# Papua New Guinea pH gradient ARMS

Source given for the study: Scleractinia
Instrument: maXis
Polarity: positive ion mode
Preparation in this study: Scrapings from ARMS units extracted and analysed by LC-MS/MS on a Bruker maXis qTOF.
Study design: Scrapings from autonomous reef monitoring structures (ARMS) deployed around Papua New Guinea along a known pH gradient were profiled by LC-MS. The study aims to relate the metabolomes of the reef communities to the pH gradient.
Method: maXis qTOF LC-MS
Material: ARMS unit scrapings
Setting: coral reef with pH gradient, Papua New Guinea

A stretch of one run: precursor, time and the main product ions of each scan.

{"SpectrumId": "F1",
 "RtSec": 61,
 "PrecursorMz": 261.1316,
 "mz_array": [261.1335, 115.9530, 98.9784, 251.1061, 199.0590, 100.0764, 146.0617, 220.8938, 136.0715, 165.1342, 231.1406, 202.8649, 241.8951, 216.9276, 141.0458, 152.9561, 151.9756, 123.0776, 164.9603, 214.9068, 238.9359, 132.1020, 259.1482, 206.0206, 222.9603, 236.9589, 250.9263, 165.1597],
 "intensity_array": [100, 25, 22, 22, 21, 21, 21, 21, 20, 20, 20, 19, 19, 18, 18, 17, 16, 16, 16, 16, 16, 15, 15, 15, 15, 15, 15, 14]}

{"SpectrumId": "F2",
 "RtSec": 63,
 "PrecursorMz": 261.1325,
 "mz_array": [261.1317, 136.0749, 119.0508, 130.0860, 131.0428, 168.0780, 135.0692, 129.1044, 226.1513, 186.9778, 129.0253, 191.0050, 210.0161, 178.1079, 248.8877, 115.0376, 188.0679, 184.9396, 190.9830, 236.9481, 212.9450, 215.9380, 160.0841, 163.1505, 99.0082, 124.0023, 199.1180, 254.9524],
 "intensity_array": [100, 35, 30, 28, 25, 24, 22, 21, 21, 21, 20, 20, 18, 18, 18, 17, 17, 17, 17, 17, 17, 16, 16, 15, 14, 12, 11, 11]}

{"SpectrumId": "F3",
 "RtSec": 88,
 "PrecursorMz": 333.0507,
 "mz_array": [137.0458, 53.9872, 132.9268, 134.9421, 136.8864, 331.2247, 119.0227, 244.9164, 138.0438, 184.9506, 164.8914, 157.8960, 129.0977, 149.0167, 124.9972, 137.1334, 174.9008, 258.8857, 315.2146, 163.9676, 313.2003, 219.9397, 107.9752, 238.2598],
 "intensity_array": [100, 13, 13, 12, 12, 12, 11, 11, 10, 10, 10, 9, 9, 9, 8, 8, 8, 8, 8, 7, 7, 7, 6, 6]}

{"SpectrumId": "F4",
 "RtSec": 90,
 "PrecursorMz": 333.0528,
 "mz_array": [137.0454, 119.0335, 204.8910, 174.9876, 256.8786, 181.0200, 205.9150, 243.1504, 324.8877, 138.0507, 236.9436, 101.9627, 162.0187, 149.9632, 189.1283, 239.9368, 316.9411, 137.0774, 303.1907],
 "intensity_array": [100, 16, 15, 14, 14, 14, 13, 11, 11, 11, 10, 10, 8, 8, 8, 8, 8, 7, 4]}

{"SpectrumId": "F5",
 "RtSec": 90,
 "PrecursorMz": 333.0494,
 "mz_array": [137.0458, 180.0173, 302.0413, 138.0528, 201.8938, 252.0278, 220.8643, 247.0668, 249.0604, 212.9188, 232.9566, 175.0876, 107.0486, 224.9109, 195.0974, 157.9034, 275.9564, 283.8842, 119.0378, 225.8940, 143.9966, 246.8542, 211.1337, 251.8446, 162.9167, 331.2100, 269.8284, 285.1833],
 "intensity_array": [100, 13, 13, 11, 11, 11, 11, 10, 10, 9, 9, 9, 9, 9, 9, 9, 9, 9, 8, 8, 8, 7, 7, 7, 6, 6, 5, 5]}

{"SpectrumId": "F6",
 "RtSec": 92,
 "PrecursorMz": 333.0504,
 "mz_array": [137.0451, 196.0715, 94.0402, 174.9912, 241.9819, 312.9114, 135.0507, 235.8910, 295.1957, 137.0774, 121.0964, 303.1249, 244.9256, 213.0757, 276.9392, 329.9291, 139.0557, 138.0507, 158.9655, 217.0859, 97.0260, 110.0280],
 "intensity_array": [100, 14, 12, 12, 12, 12, 11, 10, 10, 9, 9, 9, 8, 8, 8, 8, 7, 7, 7, 6, 5, 4]}

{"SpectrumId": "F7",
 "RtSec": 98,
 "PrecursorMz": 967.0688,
 "mz_array": [922.0099, 923.0473, 107.9628, 873.0298, 922.9916, 924.0000, 925.0226, 922.1437, 923.1290, 800.9267, 49.0585, 944.6278, 791.7668, 926.5728],
 "intensity_array": [100, 33, 16, 15, 14, 14, 13, 13, 13, 12, 10, 9, 8, 5]}

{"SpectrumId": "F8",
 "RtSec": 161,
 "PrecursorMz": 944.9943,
 "mz_array": [945.0069, 332.1343, 107.9628, 437.1345, 210.0796, 284.0989, 461.1907, 127.0391, 618.6920],
 "intensity_array": [100, 63, 59, 58, 49, 48, 42, 33, 18]}

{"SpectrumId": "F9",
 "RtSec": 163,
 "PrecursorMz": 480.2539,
 "mz_array": [480.2578, 213.1249, 269.1443, 268.1413, 240.1474, 348.1818, 361.3866, 112.0498, 253.0718, 241.1526, 132.1090, 368.9355, 345.2017, 369.3255, 383.2126, 214.1256, 152.0617, 318.0408, 195.1088, 337.9558, 292.9319, 364.4082, 115.0847, 393.0952, 403.1494, 200.0433, 297.1606, 446.2234],
 "intensity_array": [100, 55, 38, 24, 21, 21, 20, 19, 19, 18, 18, 18, 18, 17, 17, 16, 16, 16, 15, 15, 15, 15, 14, 14, 14, 14, 13, 13]}

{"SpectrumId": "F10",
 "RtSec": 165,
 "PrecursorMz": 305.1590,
 "mz_array": [305.1565, 127.9380, 191.9883, 299.0674, 145.0543, 97.9733, 280.9312, 210.0364, 207.0504, 230.9623, 171.8715, 228.8952, 110.0719, 129.1045, 137.9853, 245.8936, 136.0584, 152.0591, 137.0471, 241.1160, 263.9116, 153.0596, 154.9440, 125.9849, 253.9811, 136.0031, 146.9395, 277.8973],
 "intensity_array": [100, 14, 13, 12, 12, 12, 12, 12, 11, 11, 11, 11, 10, 10, 10, 10, 9, 9, 9, 9, 9, 8, 8, 8, 8, 8, 8, 8]}

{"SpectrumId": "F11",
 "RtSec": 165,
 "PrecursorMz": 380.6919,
 "mz_array": [146.0617, 136.0752, 250.1156, 331.2164, 137.0782, 254.1627, 191.0784, 98.0265, 370.1881, 110.0719, 212.1378, 231.1166, 242.1390, 341.1608, 289.0244, 314.1344, 325.0314, 150.0876, 258.1498, 240.9429, 323.2077, 378.2555, 107.0528, 195.1114, 213.0816, 272.9629, 188.0537, 262.9297],
 "intensity_array": [100, 88, 64, 37, 36, 33, 33, 26, 21, 20, 19, 19, 19, 19, 18, 18, 18, 18, 18, 18, 18, 18, 17, 17, 17, 17, 17, 17]}

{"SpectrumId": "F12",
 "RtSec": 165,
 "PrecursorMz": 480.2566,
 "mz_array": [268.1405, 480.2561, 213.1227, 240.1481, 269.1388, 116.0685, 241.1458, 209.0916, 286.1523, 97.0986, 136.0667, 270.1491, 115.0857, 251.1094, 195.0947, 214.1197, 424.1342, 98.0600, 265.1222, 296.0876, 113.0682, 253.0970, 384.1929, 112.0560, 173.0790, 226.1272, 345.1201, 365.1931],
 "intensity_array": [100, 65, 49, 35, 19, 13, 12, 12, 8, 8, 8, 8, 7, 7, 7, 7, 7, 7, 7, 7, 6, 6, 6, 6, 6, 6, 6, 6]}

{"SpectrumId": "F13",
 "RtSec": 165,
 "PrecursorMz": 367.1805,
 "mz_array": [251.1042, 136.0753, 340.1970, 129.1024, 226.1556, 277.0956, 230.1121, 116.0721, 252.1088, 146.0606, 358.2061, 228.1312, 234.0791, 271.1424, 321.1230, 323.1678, 341.1798, 115.0868, 344.1226, 255.1178, 107.9697, 214.0822, 340.2328, 269.9626, 119.0552, 233.0722, 322.1868, 98.0225],
 "intensity_array": [100, 68, 45, 37, 31, 30, 25, 24, 24, 22, 21, 20, 18, 18, 16, 14, 14, 12, 12, 11, 10, 10, 10, 10, 10, 10, 10, 10]}

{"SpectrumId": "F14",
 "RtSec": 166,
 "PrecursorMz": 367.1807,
 "mz_array": [251.1030, 136.0762, 340.1969, 226.1546, 252.1036, 213.0851, 206.0822, 129.1031, 230.1144, 116.0700, 191.0821, 146.0600, 195.0770, 321.1235, 271.1364, 130.1038, 207.1601, 188.0705, 135.0680, 341.1878, 208.1068, 233.0922, 196.0639, 254.1117, 358.2033, 107.0502, 234.0789, 115.0864],
 "intensity_array": [100, 71, 39, 33, 20, 19, 19, 18, 16, 15, 12, 12, 11, 10, 10, 9, 9, 9, 9, 9, 8, 8, 8, 7, 7, 7, 7, 7]}

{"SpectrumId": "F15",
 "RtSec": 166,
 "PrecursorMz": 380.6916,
 "mz_array": [251.1043, 136.0746, 254.1615, 191.0815, 369.1962, 116.0719, 230.1153, 233.0904, 146.0619, 306.8197, 262.0721, 275.0385, 212.1328, 63.9140, 172.1221, 98.0265, 222.9814, 312.1553, 356.0981, 191.8947, 137.0750, 258.1403, 252.1060, 314.1310, 140.0809, 167.0915, 233.1270, 226.1179],
 "intensity_array": [100, 92, 57, 35, 32, 31, 29, 28, 24, 23, 20, 19, 18, 18, 18, 17, 17, 17, 17, 16, 16, 16, 16, 16, 16, 16, 16, 15]}

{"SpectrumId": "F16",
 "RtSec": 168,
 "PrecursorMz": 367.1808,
 "mz_array": [251.1025, 136.0759, 129.1013, 191.0820, 340.1984, 321.1244, 226.1565, 146.0600, 206.0831, 341.1949, 230.1148, 254.1105, 213.0881, 171.0777, 233.0919, 116.0706, 323.1745, 358.2022, 279.0924, 271.1453, 342.2060, 228.1376, 347.1162, 252.1039, 195.0762, 226.1201, 188.0715, 163.0974],
 "intensity_array": [100, 61, 40, 40, 38, 29, 26, 25, 24, 24, 22, 20, 17, 17, 17, 16, 15, 15, 14, 14, 14, 13, 13, 11, 11, 11, 11, 10]}

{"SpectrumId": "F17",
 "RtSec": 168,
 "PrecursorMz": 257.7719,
 "mz_array": [133.0867, 125.0998, 154.0759, 125.0308, 175.0564, 195.0505, 177.9170, 224.0586, 256.2638, 115.0122, 103.0530, 152.0446, 163.9474, 126.0565, 178.0843, 217.0277, 235.8670, 171.0300, 201.9706, 107.0488, 120.0804, 214.9190, 221.0333, 228.2035, 135.0903, 192.9826, 189.0411, 230.2374],
 "intensity_array": [100, 81, 59, 58, 56, 55, 54, 54, 50, 49, 47, 47, 47, 44, 44, 44, 44, 43, 42, 41, 41, 40, 40, 40, 38, 37, 36, 36]}

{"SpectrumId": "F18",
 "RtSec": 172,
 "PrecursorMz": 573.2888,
 "mz_array": [230.1142, 173.0913, 213.0882, 231.0981, 326.1694, 127.0869, 256.1320, 189.1203, 174.0963, 144.0780, 343.1913, 384.1916, 272.1548, 281.1617, 156.0882, 386.0597, 155.0780, 195.0725, 280.1621, 117.0702, 161.9303, 318.9464, 399.1633, 128.0867, 233.1149, 381.9690, 401.2044, 113.0442],
 "intensity_array": [100, 85, 78, 48, 44, 30, 27, 26, 21, 20, 20, 18, 17, 17, 16, 16, 16, 16, 16, 15, 15, 15, 15, 14, 14, 14, 14, 13]}

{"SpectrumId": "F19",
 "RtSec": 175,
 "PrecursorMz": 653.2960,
 "mz_array": [425.2065, 522.2533, 328.1479, 326.1542, 653.2944, 426.2011, 229.0971, 231.0982, 126.0578, 504.4776, 389.1906, 201.1063, 308.1541, 468.0374, 395.2050, 533.5646, 128.9892, 202.0637, 329.1561, 492.8122, 181.0979, 239.0654, 427.2153, 106.0450, 365.2216, 436.8520, 232.1041, 423.1970],
 "intensity_array": [100, 20, 18, 16, 14, 13, 13, 12, 12, 12, 11, 11, 10, 10, 10, 10, 9, 9, 9, 9, 9, 9, 9, 9, 8, 8, 8, 8]}

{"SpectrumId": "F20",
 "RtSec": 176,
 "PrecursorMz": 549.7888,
 "mz_array": [414.2371, 226.1539, 398.2382, 511.3123, 189.0867, 129.1022, 527.3171, 415.2411, 549.7845, 399.2371, 173.0937, 450.2173, 175.9525, 441.1633, 116.0731, 473.2007, 481.9730, 190.0820, 365.8910, 407.6891, 423.1264, 528.3217, 542.8026, 443.9265, 110.0677, 343.1670, 529.2976, 227.1549],
 "intensity_array": [100, 84, 51, 47, 44, 38, 36, 26, 23, 20, 20, 18, 18, 17, 16, 14, 14, 14, 14, 14, 13, 13, 13, 13, 13, 13, 12, 12]}

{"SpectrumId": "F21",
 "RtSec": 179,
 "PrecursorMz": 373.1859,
 "mz_array": [235.1071, 120.0829, 254.1584, 217.0955, 242.1331, 197.0716, 175.0824, 236.1140, 237.1349, 226.1266, 272.1352, 369.1802, 155.0894, 312.9998, 190.0866, 317.9130, 351.1753, 116.0699, 218.0977, 130.0672, 190.0520, 233.0481, 246.0797, 276.8998, 350.6697, 185.1014, 282.1169, 328.3914],
 "intensity_array": [100, 48, 44, 24, 24, 23, 21, 18, 18, 16, 15, 15, 14, 14, 14, 13, 13, 12, 12, 12, 12, 12, 12, 12, 12, 12, 11, 11]}

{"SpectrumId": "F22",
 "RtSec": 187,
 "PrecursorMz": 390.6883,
 "mz_array": [184.0757, 183.0895, 173.0817, 156.0802, 246.1484, 365.1722, 334.1496, 136.0728, 201.0993, 301.1585, 213.0701, 243.0049, 321.1467, 149.0268, 240.1067, 155.0804, 357.1693, 103.0529, 320.1596, 355.1636, 373.0946, 383.1757, 109.0263, 144.0822, 172.1117, 279.9682, 322.6569, 241.1192],
 "intensity_array": [100, 77, 72, 69, 58, 56, 49, 45, 45, 45, 44, 44, 44, 44, 44, 43, 42, 42, 42, 42, 42, 42, 41, 41, 41, 41, 41, 40]}

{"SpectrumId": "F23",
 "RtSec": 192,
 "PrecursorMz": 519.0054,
 "mz_array": [302.1517, 303.1553, 322.1422, 498.4830, 451.4850, 470.9694, 448.0747, 395.4816, 257.0988, 500.1952, 216.0966, 432.4908, 499.4833, 507.5172, 420.9146, 120.0780, 424.4791, 159.0936, 451.9799, 501.2506, 508.0057, 441.2594, 445.6641, 314.1801, 507.4760, 300.9115, 215.1346, 374.1444],
 "intensity_array": [100, 36, 26, 25, 23, 21, 21, 21, 19, 19, 18, 18, 18, 18, 18, 18, 18, 17, 17, 17, 17, 17, 16, 15, 15, 15, 14, 14]}

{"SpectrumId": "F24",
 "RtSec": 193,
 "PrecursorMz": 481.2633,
 "mz_array": [481.2599, 345.9342, 266.1603, 292.0130, 215.1873, 120.0781, 357.1354, 176.0741, 248.0755, 449.0277, 396.1947, 434.0281, 177.0817, 102.0533, 142.0500, 394.0072, 213.1137, 156.0758, 465.1315, 436.0580, 437.0559, 438.0259, 296.1528, 419.2263, 319.1455, 158.0862, 277.1416, 389.0651],
 "intensity_array": [100, 8, 7, 7, 7, 7, 7, 7, 7, 6, 6, 6, 6, 6, 6, 6, 5, 5, 5, 5, 5, 5, 5, 5, 5, 5, 5, 5]}

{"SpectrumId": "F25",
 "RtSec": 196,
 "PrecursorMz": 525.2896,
 "mz_array": [525.2894, 298.1664, 115.0846, 307.8452, 365.7084, 471.7559, 374.0561, 422.1282, 493.2141, 174.0071, 415.1570, 202.0608, 226.1305, 280.0413, 403.8207, 522.2974, 190.0464, 300.9150, 455.9829, 282.9731, 148.0635, 223.1001, 325.1964, 492.2875, 309.1281, 383.1716, 412.8651, 459.2270],
 "intensity_array": [100, 10, 10, 9, 9, 9, 9, 9, 9, 8, 8, 8, 8, 8, 8, 8, 8, 8, 8, 7, 7, 7, 7, 7, 7, 7, 7, 7]}

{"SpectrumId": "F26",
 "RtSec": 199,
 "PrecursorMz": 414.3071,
 "mz_array": [199.1801, 227.1764, 143.1177, 171.1135, 188.1367, 172.1157, 284.1888, 173.0818, 267.2447, 312.0923, 224.0646, 266.1930, 163.0898, 166.0744, 166.1386, 277.1485, 145.1264, 46.9435, 252.1200, 255.0705, 229.1828, 228.1798, 254.9971, 192.0713, 131.0112, 144.1222, 310.8560, 199.1241],
 "intensity_array": [100, 60, 55, 53, 31, 23, 22, 21, 21, 20, 19, 18, 18, 18, 17, 17, 16, 15, 15, 15, 15, 15, 14, 14, 14, 14, 14, 13]}

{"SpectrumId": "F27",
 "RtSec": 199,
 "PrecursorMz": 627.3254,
 "mz_array": [627.3264, 360.1982, 268.1393, 211.1371, 309.1180, 269.1396, 240.1562, 435.0615, 370.1447, 381.2384, 450.9024, 270.9777, 371.2137, 513.9810, 143.0314, 367.0688, 411.1690, 413.8732, 488.8665, 591.3309, 322.9362, 361.1940, 365.3322, 581.2644, 263.1496, 509.9822, 427.9427, 437.2893],
 "intensity_array": [100, 32, 29, 19, 19, 18, 18, 17, 16, 16, 16, 15, 15, 15, 14, 13, 13, 13, 13, 13, 12, 12, 12, 12, 10, 10, 9, 9]}

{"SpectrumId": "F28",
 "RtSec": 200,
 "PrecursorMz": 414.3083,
 "mz_array": [199.1802, 171.1125, 284.1979, 144.1211, 200.1829, 227.1774, 180.0149, 246.0735, 115.0869, 239.1825, 371.2749, 307.2034, 296.9308, 368.1524, 130.0833, 210.0770, 222.1205, 234.0031, 210.9115, 402.8978, 143.1182, 359.0487, 334.1217, 148.9221, 187.0107, 345.1537, 281.9298, 211.1862],
 "intensity_array": [100, 73, 35, 31, 27, 25, 21, 19, 19, 19, 18, 18, 16, 16, 16, 16, 16, 16, 15, 15, 15, 15, 14, 14, 14, 14, 14, 14]}

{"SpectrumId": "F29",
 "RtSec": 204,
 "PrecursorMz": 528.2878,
 "mz_array": [302.1520, 205.0992, 369.2110, 519.7704, 403.1997, 303.1535, 241.1265, 381.7160, 355.2159, 214.1258, 371.4164, 418.2486, 426.2523, 362.9316, 354.7172, 327.1841, 239.1515, 177.1054, 327.6887, 274.0787, 413.0754, 384.1890, 498.1189, 258.1599, 325.1857, 409.2780, 417.7075, 355.7074],
 "intensity_array": [100, 24, 24, 18, 17, 17, 15, 15, 14, 14, 13, 13, 13, 12, 12, 12, 11, 11, 10, 10, 10, 10, 9, 9, 9, 9, 9, 9]}

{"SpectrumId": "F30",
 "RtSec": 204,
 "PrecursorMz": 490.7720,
 "mz_array": [302.1491, 482.2610, 181.0978, 402.8295, 365.1872, 482.7694, 136.0727, 344.1921, 442.9250, 437.2388, 203.1259, 258.1434, 366.7253, 340.6610, 344.8614, 366.2253, 199.0844, 318.1896, 388.4095, 481.7526, 195.1198, 420.8738, 445.7440, 205.1020, 327.1193, 331.6993, 340.1984, 379.7084],
 "intensity_array": [100, 27, 20, 15, 15, 15, 14, 14, 14, 14, 14, 14, 14, 14, 13, 13, 13, 13, 13, 13, 13, 12, 12, 12, 12, 12, 12, 12]}
